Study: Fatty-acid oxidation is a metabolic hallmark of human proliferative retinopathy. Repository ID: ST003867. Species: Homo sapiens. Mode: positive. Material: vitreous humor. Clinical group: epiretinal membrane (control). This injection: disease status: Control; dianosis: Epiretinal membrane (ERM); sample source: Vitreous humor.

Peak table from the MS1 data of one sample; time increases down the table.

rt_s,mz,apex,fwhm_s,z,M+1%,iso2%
171,85.076,3.0e5,2,-,-,-
171,215.125,8.0e4,14,-,-,-
173,255.017,4.4e5,14,-,-,-
173,156.102,1.4e5,15,-,-,-
173,496.421,1.0e5,19,-,-,-
174,193.144,2.7e5,15,1,11,-
174,123.080,1.9e5,6,-,-,-
175,141.041,4.6e5,46,-,-,-
175,245.096,7.8e4,14,-,-,-
176,127.050,1.2e6,7,-,-,-
176,85.076,2.1e5,2,-,-,-
177,369.352,6.7e4,52,-,-,-
177,468.390,1.0e5,21,-,-,-
178,199.063,3.5e5,16,-,-,-
178,184.047,3.1e5,79,-,-,-
178,259.093,2.5e5,18,1,14,-
178,263.003,2.2e5,9,-,-,-
178,298.040,1.9e5,9,-,-,-
178,536.166,1.3e5,143,-,-,-
178,394.079,8.5e4,12,-,-,-
179,127.050,1.3e6,13,-,-,-
179,181.053,7.1e5,17,-,-,-
179,542.099,2.3e5,2,-,-,-
181,372.129,6.8e5,22,-,-,-
181,149.027,7.6e4,12,-,-,-
182,353.215,8.9e4,16,-,-,-
183,419.975,8.0e4,5,-,-,-
184,277.118,2.0e5,17,-,-,-
184,373.132,1.3e5,22,-,-,-
184,341.998,1.2e5,5,-,-,-
184,275.057,4.8e5,7,1,9,-
184,197.129,2.5e5,14,-,-,-
184,165.112,1.4e5,16,-,-,-
185,292.084,1.2e5,7,-,-,-
185,274.061,1.0e5,7,-,-,-
185,234.097,7.8e4,17,-,-,-
185,211.144,1.1e6,17,-,-,-
185,203.036,1.3e5,8,-,-,-
185,142.086,9.4e4,19,-,-,-
186,330.046,1.0e5,4,-,-,-
186,366.067,9.4e5,2,1,13,-
186,85.076,3.8e5,2,-,-,-
186,123.079,3.6e5,4,-,-,-
186,542.099,2.9e5,3,1,22,-
186,540.084,2.1e5,2,-,-,-
186,348.056,1.4e5,2,-,-,-
186,557.110,1.1e5,3,-,-,-
186,110.071,1.0e5,4,-,-,-
186,383.094,8.3e4,3,-,-,-
186,200.092,7.7e4,17,-,-,-
186,558.094,7.2e4,3,-,-,-
187,384.077,4.5e5,4,-,-,-
187,173.044,1.5e5,10,-,-,-
187,123.080,1.3e5,12,-,-,-
187,143.034,1.1e5,12,-,-,-
189,191.055,1.5e5,9,-,-,-
189,154.061,1.3e5,21,-,-,-
189,212.148,1.3e5,17,-,-,-
190,120.011,4.0e5,37,-,-,-
190,192.032,3.6e5,35,-,-,-
190,81.045,2.0e5,3,-,-,-
191,224.030,1.0e5,37,-,-,-
191,246.080,1.3e5,20,-,-,-
191,369.086,1.3e5,3,-,-,-
191,265.056,1.2e5,15,-,-,-
191,216.147,1.2e5,16,-,-,-
191,194.102,1.2e5,18,-,-,-
191,283.085,8.5e4,15,-,-,-
192,214.084,7.3e4,16,-,-,-
192,70.029,6.7e4,19,-,-,-
192,259.189,6.1e5,14,-,-,-
192,295.048,3.2e5,35,-,-,-
192,114.032,1.4e5,20,-,-,-
192,224.026,7.5e4,32,-,-,-
192,96.008,7.4e4,18,-,-,-
193,368.082,1.1e6,4,-,-,-
193,366.067,9.2e5,2,-,-,-
193,282.082,8.7e5,15,-,-,-
193,194.048,3.9e5,16,-,-,-
193,384.077,3.0e5,4,-,-,-
193,542.099,2.4e5,3,-,-,-
193,245.077,1.3e6,20,-,-,-
193,133.050,3.5e5,21,-,-,-
193,152.005,2.1e5,34,-,-,-
194,88.039,1.3e5,18,-,-,-
194,170.096,1.0e5,141,-,-,-
195,128.071,1.2e5,20,-,-,-
195,222.122,8.7e4,10,-,-,-
195,260.193,7.7e4,14,-,-,-
195,202.107,3.1e5,16,1,12,-
195,99.512,1.1e5,42,-,-,-
196,113.036,1.9e5,3,-,-,-
196,114.055,1.8e5,18,-,-,-
196,166.053,1.2e5,17,-,-,-
196,153.003,9.7e4,7,-,-,-
196,214.084,8.0e4,21,-,-,-
196,340.106,8.0e4,17,-,-,-
196,267.059,7.8e4,20,-,-,-
196,85.076,2.3e5,2,-,-,-
197,184.097,1.2e5,14,-,-,-
